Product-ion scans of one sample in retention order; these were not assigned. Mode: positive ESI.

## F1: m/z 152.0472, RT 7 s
58.0656 : 18
59.0733 : 31
70.9421 : 12
84.9597 : 6
88.0042 : 2
88.9522 : 7
92.9496 : 1
100.0242 : 11
102.9699 : 2
105.0033 : 5
107.9597 : 4
111.0436 : 1
111.9683 : 26
118.0348 : 1
128.0191 : 16
129.0204 : 5
129.9789 : 13
130.0173 : 4
131.9740 : 1
146.0297 : 4
152.0472 : 100

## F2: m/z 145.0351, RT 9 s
84.9598 : 100
102.9702 : 23
120.9808 : 9
121.9661 : 16
122.0192 : 54

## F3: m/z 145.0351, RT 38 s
72.0810 : 11
84.9598 : 100
97.0076 : 6
102.9702 : 21
120.9808 : 9
121.9662 : 10
122.0192 : 74

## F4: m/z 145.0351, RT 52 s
72.0810 : 6
84.9598 : 100
97.0076 : 4
102.9702 : 22
118.0652 : 4
120.9808 : 9
121.9661 : 10
122.0192 : 66

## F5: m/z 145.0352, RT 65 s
72.0809 : 4
84.9598 : 100
97.0076 : 5
102.9703 : 22
120.9808 : 9
121.9662 : 12
122.0193 : 70

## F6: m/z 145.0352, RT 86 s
84.9598 : 100
97.0076 : 5
102.9703 : 21
120.9809 : 10
121.9662 : 14
122.0192 : 75

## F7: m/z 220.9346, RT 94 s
90.9767 : 100
134.8387 : 5
174.9849 : 20
196.9398 : 23
198.0000 : 7

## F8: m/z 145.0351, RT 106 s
84.9598 : 100
97.0075 : 6
102.9702 : 21
120.9808 : 9
121.9662 : 16
122.0192 : 83

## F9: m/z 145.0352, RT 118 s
84.9598 : 100
97.0076 : 7
102.9702 : 22
120.9808 : 9
121.9662 : 23
122.0192 : 97

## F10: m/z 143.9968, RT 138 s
56.9652 : 7
70.0128 : 10
79.0180 : 61
84.9598 : 100
88.0231 : 32
102.9702 : 21
120.0236 : 9
120.9808 : 8
121.9661 : 11
122.0192 : 29

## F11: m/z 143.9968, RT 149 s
56.9652 : 9
70.0128 : 15
79.0180 : 96
84.9597 : 100
88.0231 : 50
97.0075 : 5
102.9702 : 23
120.0235 : 10
120.9807 : 10
121.9661 : 16
122.0192 : 35

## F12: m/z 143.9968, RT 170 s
56.9652 : 10
70.0129 : 15
79.0180 : 100
84.9598 : 66
88.0232 : 48
102.9702 : 14
120.0235 : 7
120.9808 : 6
121.9661 : 14
122.0192 : 27

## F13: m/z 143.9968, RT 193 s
56.9652 : 10
70.0128 : 16
79.0180 : 100
84.9598 : 36
88.0232 : 50
102.9702 : 8
120.0236 : 4
121.9661 : 13
122.0192 : 19

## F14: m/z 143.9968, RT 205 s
56.9652 : 8
70.0128 : 16
79.0180 : 100
84.9598 : 33
88.0232 : 53
102.9702 : 7
121.9661 : 13
122.0192 : 18

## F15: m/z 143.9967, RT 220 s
56.9652 : 9
70.0129 : 17
79.0180 : 100
84.9598 : 19
88.0232 : 48
102.9702 : 4
121.9661 : 10
122.0192 : 10

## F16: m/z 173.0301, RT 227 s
87.0441 : 9
99.0032 : 12
122.0192 : 58
130.9664 : 5
132.0035 : 19
148.9770 : 11
149.9403 : 7
150.0143 : 100

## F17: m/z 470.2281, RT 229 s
86.0965 : 13
345.1448 : 100
346.1468 : 13

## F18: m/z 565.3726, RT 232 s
62.9437 : 5
70.0654 : 13
84.0809 : 8
86.0964 : 11
107.0346 : 6
113.0603 : 9
120.0810 : 10
147.0607 : 5
202.2412 : 7
565.3749 : 100

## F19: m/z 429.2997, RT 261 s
81.0701 : 8
93.0699 : 7
95.0855 : 16
105.0700 : 7
107.0855 : 13
109.1012 : 6
119.0851 : 5
133.1014 : 12
145.1015 : 8
157.1009 : 13
159.1169 : 23
171.1166 : 6
173.1328 : 7
197.1328 : 7
211.1483 : 5
225.1637 : 6
253.1945 : 15
269.1917 : 6
330.2063 : 8
393.2797 : 19
411.2898 : 62
429.3036 : 100

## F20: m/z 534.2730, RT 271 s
411.2219 : 12
429.2316 : 21
447.2417 : 72
448.2461 : 8
465.2523 : 100
466.2555 : 16

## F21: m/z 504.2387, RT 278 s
69.0698 : 5
70.9479 : 5
87.9106 : 5
95.0848 : 5
135.1168 : 5
144.1544 : 5
285.3376 : 5
310.3782 : 6
340.7925 : 6
373.2509 : 6
379.1318 : 7
398.8485 : 6
409.1794 : 12
427.1930 : 56
445.2036 : 100
446.2071 : 8
463.2154 : 59
464.2163 : 6
481.2301 : 6

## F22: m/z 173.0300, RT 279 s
87.0441 : 16
99.0032 : 12
122.0192 : 64
130.0397 : 5
130.9664 : 5
132.0036 : 22
148.9771 : 9
149.9404 : 10
150.0142 : 100

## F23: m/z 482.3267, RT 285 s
75.0265 : 100
92.0529 : 24
140.0679 : 6
337.2538 : 6
428.2994 : 6
446.3089 : 10
464.3175 : 6

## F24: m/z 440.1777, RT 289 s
317.1787 : 32
335.1892 : 100
336.1946 : 9
353.2003 : 15

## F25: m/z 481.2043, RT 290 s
317.1786 : 41
318.1808 : 4
335.1891 : 100
336.1925 : 10
353.2000 : 24
358.2040 : 4

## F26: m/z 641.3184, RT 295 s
193.1333 : 4
257.1284 : 17
285.1240 : 4
301.1541 : 96
302.1580 : 8
303.1335 : 13
328.1407 : 15
329.1492 : 14
401.1711 : 4
413.1701 : 10
429.1651 : 48
430.1706 : 5
431.1815 : 25
516.2340 : 100
517.2372 : 12

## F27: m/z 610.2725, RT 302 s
324.9812 : 6
453.2684 : 10
471.2779 : 100
489.2879 : 36
569.2448 : 44
570.2455 : 8
586.7443 : 8

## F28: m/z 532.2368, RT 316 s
59.0256 : 4
116.9326 : 5
140.0682 : 100
141.0714 : 20
142.0730 : 5
183.0107 : 5
371.1685 : 5
427.1910 : 7
445.2075 : 21
446.2187 : 5
463.2133 : 51
481.2219 : 9
486.2276 : 8
491.2082 : 63
509.2179 : 10

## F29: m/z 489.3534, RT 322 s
65.9566 : 2
162.1124 : 11
239.8323 : 2
267.9919 : 2
369.7957 : 2
489.3546 : 100

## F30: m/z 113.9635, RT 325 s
71.0294 : 100
72.9374 : 19
80.0345 : 22
90.9477 : 9
91.0010 : 11
96.0808 : 5

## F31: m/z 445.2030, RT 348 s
80.9487 : 8
83.9197 : 6
149.0964 : 50
162.9369 : 6
163.2000 : 6
278.8979 : 7
327.8139 : 9
384.0934 : 8
425.1771 : 26
445.2028 : 100

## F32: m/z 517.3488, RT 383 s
59.0266 : 5
68.9042 : 5
89.0594 : 10
95.0852 : 7
104.1238 : 6
334.7753 : 8
517.3489 : 100

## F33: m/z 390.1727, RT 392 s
71.0857 : 14
149.0233 : 57
348.1496 : 7
349.1465 : 73
367.1567 : 100
368.1590 : 13

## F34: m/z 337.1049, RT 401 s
71.0855 : 8
80.9474 : 11
89.0594 : 8
90.1252 : 8
104.8656 : 6
124.0103 : 7
232.9293 : 10
250.9390 : 8
276.7895 : 8
281.0458 : 8
289.0741 : 8
319.2245 : 7
337.1043 : 100

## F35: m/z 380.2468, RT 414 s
80.9480 : 9
89.0597 : 4
321.2095 : 43
339.2209 : 100
340.2251 : 10
357.2310 : 45

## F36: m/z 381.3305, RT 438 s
80.9479 : 5
90.9767 : 4
129.0476 : 22
145.0428 : 22
154.0042 : 2
328.1998 : 3
363.3181 : 5
381.3297 : 100

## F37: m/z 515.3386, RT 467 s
88.1071 : 3
90.9766 : 14
107.9660 : 4
184.8887 : 3
307.1077 : 6
363.1729 : 20
402.9832 : 4
419.2362 : 12
500.2704 : 4
515.3334 : 100

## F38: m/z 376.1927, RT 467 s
333.1517 : 16
334.1674 : 11
335.1664 : 100
336.1696 : 9

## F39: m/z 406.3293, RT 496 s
90.9766 : 11
121.9824 : 6
160.1931 : 5
184.8891 : 42
252.8772 : 7
312.7836 : 6
360.3242 : 100
397.8364 : 6
406.3322 : 87

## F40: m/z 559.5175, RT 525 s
56.9958 : 6
90.9764 : 9
93.0518 : 6
103.0463 : 6
138.9010 : 6
184.8887 : 12
298.0410 : 7
411.1557 : 7
559.5175 : 100

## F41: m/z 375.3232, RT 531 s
80.9480 : 12
86.9753 : 5
90.9766 : 48
261.0249 : 5
375.3247 : 100

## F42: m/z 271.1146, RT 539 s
124.0870 : 6
135.0029 : 24
141.1496 : 3
184.8891 : 81
185.8891 : 13
225.1089 : 5
271.1149 : 100

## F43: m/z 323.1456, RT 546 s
87.0440 : 6
89.0161 : 3
107.9665 : 4
184.8898 : 4
186.1109 : 3
186.8882 : 13
203.9041 : 3
251.1267 : 12
253.7632 : 3
305.0229 : 3
323.1463 : 100

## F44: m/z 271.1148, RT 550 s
90.9765 : 5
105.1068 : 3
135.0030 : 23
162.9979 : 11
166.1112 : 3
184.8890 : 63
185.8894 : 6
201.8858 : 3
214.0351 : 3
230.1404 : 5
257.1398 : 4
271.1146 : 100

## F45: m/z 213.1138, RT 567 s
56.9629 : 2
84.9651 : 2
85.0646 : 2
88.0758 : 4
89.0596 : 3
129.0480 : 5
130.0860 : 4
145.0425 : 5
177.9016 : 2
179.1002 : 3
195.1306 : 3
203.8718 : 2
208.0104 : 2
213.1133 : 100

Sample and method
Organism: Mus musculus
Instrument: Q Exactive
Study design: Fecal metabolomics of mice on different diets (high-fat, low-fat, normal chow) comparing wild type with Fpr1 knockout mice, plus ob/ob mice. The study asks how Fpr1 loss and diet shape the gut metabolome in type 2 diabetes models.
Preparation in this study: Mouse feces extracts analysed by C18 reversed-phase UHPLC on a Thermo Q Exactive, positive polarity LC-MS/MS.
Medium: high-fat diet
Material: feces
Genotype: Fpr1 knockout
Dataset: SEED - Fpr1
Repository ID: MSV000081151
